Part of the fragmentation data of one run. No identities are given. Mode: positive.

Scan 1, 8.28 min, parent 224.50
mass/charge,I
149.024,1000
205.160,583
159.064,405
177.056,340
165.058,297
211.142,276
91.055,244
215.092,243
217.109,221
151.119,220
219.175,208
77.038,205
121.063,204
206.166,201
203.057,199
115.056,193
179.080,187
118.064,184
220.187,178
143.076,167
121.097,165
112.895,165
181.105,161
129.067,159
111.114,159
188.070,158
161.097,146
122.062,143

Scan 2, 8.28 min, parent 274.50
mass/charge,I
149.023,1000
150.026,140
180.019,111
222.031,80
117.057,66
205.086,65
265.982,56
121.027,42
267.977,40

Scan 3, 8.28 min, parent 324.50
mass/charge,I
315.133,1000
273.124,938
274.116,567
287.145,468
255.114,351
227.116,337
173.126,316
301.142,290
275.116,268
201.125,242
317.125,231
316.137,195
297.123,189
229.132,184
197.925,183
256.094,175
199.117,172
302.185,168
281.110,163
319.122,159
319.148,145
199.175,143
311.218,143
305.165,142
174.131,139
149.023,139
112.894,130
245.123,121

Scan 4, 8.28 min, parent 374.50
mass/charge,I
149.023,1000
355.068,981
266.999,836
365.167,693
355.224,622
371.101,503
356.070,503
370.170,502
351.932,426
361.147,366
354.193,363
325.131,307
199.926,304
351.200,289
369.154,273
342.093,262
369.126,262
147.063,262
366.176,261
369.214,261
362.203,259
367.188,238
281.051,238
363.113,237
267.995,233
73.045,229
371.214,219
112.893,218

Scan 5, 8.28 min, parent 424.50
mass/charge,I
411.720,1000
207.033,853
415.219,814
414.200,810
412.221,717
221.081,673
295.103,560
405.180,522
285.132,517
409.179,499
410.127,486
421.154,409
281.051,402
419.188,394
244.163,384
413.269,350
407.185,322
385.155,313
120.079,285
267.149,283
110.071,279
296.101,274
416.256,258
257.137,256
341.017,245
235.166,245
149.025,244
411.140,229

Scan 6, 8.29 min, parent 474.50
mass/charge,I
471.196,1000
341.014,361
445.120,284
147.065,216
207.033,198
342.021,161
221.082,159
429.088,158
446.118,158
472.196,155
451.201,145
73.046,124
281.049,115
369.119,98
447.118,92
430.082,84
371.101,84
435.208,81
460.267,80
295.105,78
222.084,77
112.894,75
459.168,73
459.281,73
467.221,70
467.183,67
343.015,66
463.196,63

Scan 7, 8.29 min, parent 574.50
mass/charge,I
564.359,1000
547.329,534
569.308,510
565.362,357
555.245,205
570.317,197
560.327,157
558.815,155
548.335,124
133.085,122
556.230,121
543.297,115
559.306,114
565.274,102
557.245,92
556.274,81
544.307,77
552.225,75
566.368,73
561.359,73
563.428,71
567.282,71
553.246,67
569.209,66
89.058,64
177.112,64
536.266,64
558.248,59

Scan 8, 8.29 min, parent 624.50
mass/charge,I
604.354,1000
619.334,858
610.186,797
355.071,718
587.319,706
609.311,685
611.193,431
603.793,383
605.359,315
612.179,265
574.295,257
620.345,237
613.197,223
588.333,197
356.075,193
618.337,189
281.054,168
221.085,167
617.483,167
445.251,150
610.328,140
614.316,132
619.493,130
618.477,129
614.794,124
589.337,117
452.203,114
544.254,113

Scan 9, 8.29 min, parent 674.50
mass/charge,I
657.277,1000
429.092,433
659.324,408
651.296,324
658.296,312
669.309,253
660.335,244
652.309,216
544.296,203
552.764,199
341.019,175
355.065,164
645.323,161
430.103,142
576.281,133
600.305,130
221.084,126

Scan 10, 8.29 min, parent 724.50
mass/charge,I
645.331,1000
574.291,376
646.336,321
603.295,264
445.248,233
705.338,227
703.362,194
651.330,168
706.327,148
575.297,147
594.287,147
389.129,145
647.337,142
708.246,140
660.329,115
594.785,112
702.334,110
650.827,109
604.306,102
632.304,96

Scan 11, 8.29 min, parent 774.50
mass/charge,I
760.339,1000
752.310,851
755.346,798
755.845,770
771.337,710
752.805,667
759.843,648
763.320,624
645.333,585
758.382,564
768.842,548
756.337,543
760.837,512
763.816,479
753.318,454
766.328,400
768.336,393
769.343,362
770.830,333
764.329,295
445.250,280
766.847,274
754.331,268
761.350,263
759.412,240
772.366,234
762.307,229
756.851,209

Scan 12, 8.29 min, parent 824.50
mass/charge,I
822.431,1000
808.834,794
809.329,738
809.836,378
820.331,218
819.816,179
810.325,139
645.334,113
759.841,94
822.820,91
758.414,82
803.856,81
805.743,79
814.837,78
815.266,76
445.249,75
812.292,67
817.796,65
810.839,65
802.774,64
802.456,63
821.352,62
803.327,61
812.799,60
819.400,58
771.338,56
804.362,56
646.326,55

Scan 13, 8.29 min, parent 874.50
mass/charge,I
860.404,1000
861.397,451
851.440,370
866.389,334
851.938,233
862.387,217
860.248,212
860.651,207
852.417,183
856.120,183
867.392,147
872.239,147
855.795,147
863.273,146
853.317,146
869.231,143
863.406,143
860.837,138
862.445,138
860.032,128
868.841,120
861.034,119
872.621,116
858.767,115
865.426,110
858.277,109
864.850,106
861.757,105

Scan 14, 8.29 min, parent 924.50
mass/charge,I
910.369,1000
912.358,663
909.266,542
905.495,522
911.385,507
910.483,420
914.514,384
896.190,366
917.220,336
908.465,333
821.342,315
907.441,314
907.258,313
916.642,281
913.836,279
901.459,277
922.509,265
918.270,264
914.277,264
906.505,263
112.894,247
709.260,246
922.012,245
919.384,245
919.631,245
909.441,245
908.560,244
907.705,243

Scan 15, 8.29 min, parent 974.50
mass/charge,I
954.495,1000
954.055,548
951.276,543
952.433,508
951.454,507
967.482,492
962.461,489
963.771,452
953.186,395
968.960,377
963.464,376
957.503,375
972.547,362
970.735,340
966.816,339
960.191,338
955.841,337
954.831,337
948.583,336
969.172,323
968.363,302
959.987,284
952.963,283
956.097,283
953.514,283
970.864,264
958.493,263
948.862,261

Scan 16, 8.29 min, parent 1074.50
mass/charge,I
1053.027,1000
1065.911,968
1060.864,921
1054.032,887
1057.502,816
1063.531,785
1055.401,784
1051.745,779
1070.486,713
1069.294,711
1053.666,705
1052.340,640
1068.776,640
1064.976,639
1063.766,638
1066.300,568
1055.242,565
1058.010,535

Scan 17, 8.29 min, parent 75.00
mass/charge,I
59.050,1000
69.045,167
61.033,152
53.003,130
60.049,123
70.064,55
58.064,51
53.039,43

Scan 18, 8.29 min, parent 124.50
mass/charge,I
118.088,1000
58.065,524
59.072,144
121.029,125
59.050,110
91.054,108
72.081,98
70.065,92
65.038,91
114.095,79
119.091,74
116.071,68
122.097,67
71.054,65
84.082,63
77.040,58
73.066,56
79.052,44
84.046,40

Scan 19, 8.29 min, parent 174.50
mass/charge,I
149.024,1000
162.112,876
135.045,774
170.097,505
163.121,469
151.101,460
163.040,416
107.050,391
132.100,382
117.060,351
123.116,339
157.099,326
86.099,317
171.124,305
118.087,303
135.084,302
84.959,291
91.054,275
103.043,273
159.071,260
93.070,252
67.055,251
134.077,249
158.098,248
55.056,240
105.069,240
133.063,238
145.076,237

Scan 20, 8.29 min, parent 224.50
mass/charge,I
205.159,1000
149.022,775
159.064,592
220.180,578
217.105,436
165.055,387
211.141,365
93.067,300
145.097,279
147.077,270
143.084,259
177.054,256
221.068,247
121.062,245
188.069,243
210.115,242
129.069,223
219.171,212
150.025,205
77.038,200
119.084,199
173.088,193
158.024,185
207.167,184
112.894,184
91.052,179
119.046,178
161.092,174

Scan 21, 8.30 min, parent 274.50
mass/charge,I
149.024,1000
180.022,153
150.027,115
222.033,86
223.972,72
265.985,67
267.982,64
205.088,63
117.057,58
225.971,52
182.019,46

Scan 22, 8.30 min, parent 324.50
mass/charge,I
273.122,1000
315.132,836
274.116,320
255.112,255
301.137,250
227.117,237
173.127,220
319.141,218
311.209,193
316.137,170
287.140,169
288.137,152
321.120,147
318.200,147
112.892,140
306.122,130
245.130,125
201.125,120
309.138,114
307.160,109
228.127,105
305.151,100
256.108,99
303.133,87
133.084,86
307.114,83
89.060,82
317.115,80

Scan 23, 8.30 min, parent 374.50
mass/charge,I
355.068,1000
149.023,719
267.000,436
354.197,433
357.075,381
371.101,369
355.233,363
356.069,336
363.151,320
370.176,315
371.228,315
365.162,281
351.196,269
372.099,257
369.147,217
369.208,216
307.183,174
150.028,172
167.034,168
133.088,165
201.919,165
351.933,160
147.067,159
129.055,155
341.092,151
268.997,141
372.185,138
73.046,132

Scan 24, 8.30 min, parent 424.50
mass/charge,I
411.718,1000
412.218,569
407.163,279
414.190,271
409.187,264
295.103,256
410.117,244
244.165,240
207.029,236
221.083,229
285.133,204
341.021,199
411.158,198
405.170,191
257.140,185
412.726,177
281.051,167
413.223,157
402.210,149
399.228,148
110.071,145
391.232,142
120.081,141
408.174,140
235.167,130
419.223,126
413.132,125
112.895,123

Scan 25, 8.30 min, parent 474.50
mass/charge,I
471.195,1000
341.017,521
445.120,492
429.090,339
472.203,286
369.125,259
221.085,256
447.121,239
147.066,224
342.016,220
446.120,213
295.104,201
453.210,168
207.030,166
281.050,163
459.178,143
430.091,141
343.012,140
451.212,137
462.258,131
459.288,119
460.177,112
223.082,104
462.159,104
468.220,102
467.163,93
468.325,85
448.119,83

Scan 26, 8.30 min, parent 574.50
mass/charge,I
564.358,1000
547.329,422
569.311,293
565.362,282
566.367,125
133.085,120
570.320,110
548.334,99
555.244,98
560.328,82
177.112,73
543.305,70
561.371,66
565.285,65
569.233,49
571.281,49
553.249,43
89.061,42

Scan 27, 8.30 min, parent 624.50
mass/charge,I
619.330,1000
610.180,892
604.348,865
355.070,647
609.310,538
587.333,499
620.332,360
611.183,354
612.187,350
603.795,339
610.310,240
574.297,217
445.259,213
356.073,201
588.331,200
617.468,175
616.807,171
619.491,167
357.068,162
605.359,137
604.291,133
615.301,133
611.290,133
613.181,133
281.053,132
575.311,128
376.188,127
614.792,125

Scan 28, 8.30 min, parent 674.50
mass/charge,I
657.290,1000
651.290,982
544.306,560
659.300,469
652.302,428
658.293,419
543.769,408
429.088,395
645.319,367
341.014,359
600.299,336
670.290,325
430.086,324
552.761,323
671.332,294
545.301,293
660.345,283
651.785,261
430.217,260
666.360,254
479.119,250
669.314,246
609.305,245
355.068,237
655.326,232

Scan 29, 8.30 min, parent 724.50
mass/charge,I
645.335,1000
646.332,545
574.287,486
594.288,266
445.248,236
603.292,217
594.787,212
704.823,196
703.361,178
595.296,148
603.793,143
690.238,139
480.745,136
708.309,128
708.236,128
710.818,121
561.184,120
702.347,120
716.364,118
389.134,113
707.824,110

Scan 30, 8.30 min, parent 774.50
mass/charge,I
755.352,1000
771.345,946
752.310,912
763.316,697
645.333,693
760.345,677
755.849,579
759.848,564
752.810,537
763.819,526
768.845,489
753.319,484
760.847,484
758.410,481
764.330,418
768.337,373
756.347,366
766.342,357
445.252,347
574.294,341
769.348,323
770.839,302
765.317,292
766.842,288
771.834,284
646.339,278
753.822,259
772.349,259

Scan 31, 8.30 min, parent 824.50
mass/charge,I
822.433,1000
808.833,475
809.335,343
809.838,157
819.817,131
820.337,99
810.340,90
819.394,75
804.360,70
758.429,69
645.341,63
579.279,56
802.492,56
822.796,53
803.285,51
805.450,50
574.307,49
803.853,46
580.278,45
770.827,41
820.845,40

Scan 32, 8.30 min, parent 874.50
mass/charge,I
860.387,1000
861.395,463
851.419,413
862.406,352
851.947,339
867.421,288
839.826,194
868.404,172
872.624,166
866.406,150
861.265,143
869.033,139
843.407,136
860.846,127
866.487,123
865.434,123
860.247,117
860.626,117
852.933,116
852.352,105
858.323,101
864.401,96
859.359,96
746.406,94
863.509,86
864.821,85
872.832,85
872.179,85

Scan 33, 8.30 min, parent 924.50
mass/charge,I
910.388,1000
919.442,607
909.267,543
911.879,542
908.850,526
911.417,489
907.323,468
904.440,467
916.228,466
902.228,424
910.633,410
902.480,405
911.356,390
917.239,389
910.494,371
909.455,370
919.336,350
919.666,350
907.135,348
795.290,326
910.339,315
906.356,309
910.242,295
919.160,294
913.970,293
922.018,273
912.844,271
910.795,271

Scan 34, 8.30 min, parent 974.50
mass/charge,I
971.780,1000
966.812,953
951.761,945
957.765,916
972.991,854
952.402,839
960.976,807
959.239,806
957.547,804
966.224,776
963.509,774
951.440,764
961.946,737
967.484,733
949.662,727
962.447,664
970.241,629
954.030,624
967.221,590
969.938,587
966.467,586
966.949,586
953.538,586
963.407,585
953.419,584
958.421,584
971.969,556
844.408,548

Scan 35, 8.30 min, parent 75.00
mass/charge,I
59.049,1000
69.043,163
61.033,139
60.046,103
56.047,98
53.002,68
57.067,54
53.039,41

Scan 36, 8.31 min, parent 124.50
mass/charge,I
118.087,1000
58.065,773
59.050,332
59.072,224
91.055,176
65.038,160
121.028,142
73.066,141
116.068,140
70.065,133
119.090,121
114.090,98
77.039,90
55.054,85
84.082,85
72.082,75
121.069,72
94.036,71
84.046,71
81.054,66
84.961,61
117.072,60
122.094,57
92.051,56
109.013,54
82.072,53
103.053,52
78.034,52

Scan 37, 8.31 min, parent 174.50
mass/charge,I
162.111,1000
149.023,670
163.036,429
135.043,396
157.093,328
170.099,303
133.069,290
160.089,286
120.081,282
156.077,277
91.054,263
59.049,262
130.066,259
128.108,251
135.092,243
118.084,241
143.072,236
171.117,235
116.072,232
129.065,231
107.047,229
70.065,204
105.069,203
84.960,201
131.081,199
161.102,198
158.094,195
132.101,192

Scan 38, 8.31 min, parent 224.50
mass/charge,I
149.021,1000
205.159,847
165.052,462
220.183,394
222.108,321
159.063,316
211.142,281
129.068,250
217.103,246
118.063,243
177.128,228
69.069,223
219.173,218
203.050,216
93.069,205
146.063,193
121.062,188
121.029,179
185.102,176
130.070,168
134.059,145
133.091,144
59.048,137
111.116,136
117.072,136
221.088,135
77.036,133
215.147,133

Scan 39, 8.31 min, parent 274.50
mass/charge,I
149.024,1000
222.033,162
180.021,133
150.028,108
265.982,101
267.981,77
205.088,64
225.970,57
143.074,54
117.059,53
223.969,51
224.032,44

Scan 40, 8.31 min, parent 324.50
mass/charge,I
273.122,1000
315.137,942
301.142,623
274.118,381
173.129,377
316.140,326
227.120,309
287.138,304
311.197,287
201.125,284
321.138,269
303.110,239
228.104,214
255.117,213
209.089,204
133.085,202
319.148,201
317.124,201
275.080,193
281.111,188
303.145,181
112.896,178
320.126,178
309.170,176
305.158,160
314.171,155
310.135,154
111.118,150

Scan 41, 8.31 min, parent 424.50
mass/charge,I
411.722,1000
412.220,708
414.194,327
412.721,302
409.184,276
295.103,251
415.194,249
407.184,248
285.134,223
421.153,218
244.167,218
221.086,200
257.142,193
110.072,186
405.177,180
410.131,172
207.031,170
120.081,158
413.136,158
296.111,150
415.262,144
341.021,144
286.141,140
421.197,130
70.065,127
149.022,126
411.124,120
133.085,117

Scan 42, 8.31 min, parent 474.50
mass/charge,I
471.197,1000
445.123,562
341.020,420
429.083,391
369.124,295
472.198,282
446.120,278
462.157,241
221.085,202
430.090,200
447.116,199
147.064,168
463.144,154
295.102,152
453.215,136
281.050,134
431.093,124
342.019,109
467.206,102
459.172,101
451.199,97
409.228,87
454.209,83
207.033,82
370.123,75
285.126,70
343.014,70
464.155,67

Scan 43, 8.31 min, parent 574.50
mass/charge,I
564.357,1000
547.330,521
569.314,442
565.360,327
548.336,153
133.085,147
570.316,129
555.259,94
560.324,80
89.058,71
543.292,66
559.301,61
571.275,56
558.820,55
177.111,53
565.276,49
569.212,49
549.354,44
566.375,43
550.311,42

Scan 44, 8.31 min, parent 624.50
mass/charge,I
604.355,1000
610.184,723
619.330,712
609.303,568
587.333,512
611.185,494
355.070,473
612.197,328
610.319,267
603.795,266
356.073,254
588.338,247
620.323,244
617.478,235
616.800,231
605.362,220
621.349,188
617.304,183
574.298,164
614.787,162
445.253,160
488.235,160
575.296,156
613.191,153
221.082,148
619.501,146
601.320,138
618.352,133

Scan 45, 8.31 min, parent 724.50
mass/charge,I
645.345,1000
646.341,417
445.248,387
574.303,353
705.335,283
704.830,253
594.793,199
594.295,181
707.834,153
713.326,143
716.313,143
716.827,139
708.259,138
702.699,134
650.834,128
715.824,127
717.373,116
559.783,113
705.833,112
575.295,111
603.297,104

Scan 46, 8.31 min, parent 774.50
mass/charge,I
755.335,1000
760.346,974
752.317,965
771.348,719
758.402,636
752.815,609
645.330,608
763.326,602
759.847,601
755.843,568
445.261,461
770.837,454
768.341,431
756.362,413
768.842,380
760.847,375
769.346,352
763.827,343
771.841,341
753.306,327
766.346,319
764.329,282
766.839,275
574.297,234
751.849,234
756.858,233
761.272,229
646.353,222

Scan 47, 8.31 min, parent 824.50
mass/charge,I
822.430,1000
808.836,367
809.340,270
809.838,121
820.327,117
804.397,96
819.820,88
810.338,67
800.908,66
819.390,57
801.409,53
801.897,52
579.283,51
805.406,49
821.353,46

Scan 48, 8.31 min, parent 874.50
mass/charge,I
860.383,1000
861.386,481
866.391,347
862.397,252
870.479,195
867.406,152
851.931,147
860.237,130
868.425,123
863.405,115
852.438,111
865.441,101
868.230,101
863.885,97
863.706,93
854.310,85
860.628,82
851.429,82
857.290,79
662.417,79
852.264,71
864.311,68
865.791,68
872.415,65
857.876,65
866.245,65
857.445,57
857.798,57

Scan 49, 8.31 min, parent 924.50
mass/charge,I
910.379,1000
911.380,693
901.463,493
922.790,473
907.913,468
910.261,443
907.441,373
909.022,360
906.226,357
917.275,332
922.464,305
907.241,291
909.839,275
900.954,274
912.808,250
916.967,249
914.999,249
754.335,226
919.570,223
905.478,222
910.518,222
912.440,222
917.484,222
912.977,221
917.648,221
912.576,221
902.239,219

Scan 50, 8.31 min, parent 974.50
mass/charge,I
954.474,1000
954.039,878
960.213,877
953.785,874
966.519,798
951.972,757
956.202,757
952.976,756
971.927,720
965.466,718
959.245,715
960.824,640
970.201,640
968.177,639
953.094,638
962.194,637
960.405,636
882.429,610
967.152,604
952.512,597
969.261,560
953.545,555
951.109,554
848.336,523
968.566,483
968.388,479
952.155,477
952.415,477

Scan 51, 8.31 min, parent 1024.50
mass/charge,I
1017.428,1000
1018.453,938
1020.521,875
1021.520,687
1006.535,493
1019.437,478
1021.289,331
1019.250,331
1010.415,329
1006.034,328
995.116,309
976.555,306
1020.452,290
1002.677,287

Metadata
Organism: Homo sapiens
MS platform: TripleTOF 5600+
Material: serum
Method: SWATH positive mode
Clinical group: NASH without carcinoma
Study: Metabolomics and Lipidomics Screening Reveal Reprogrammed Signaling Pathways toward Cancer Development in Non-Alcoholic Steatohepatitis
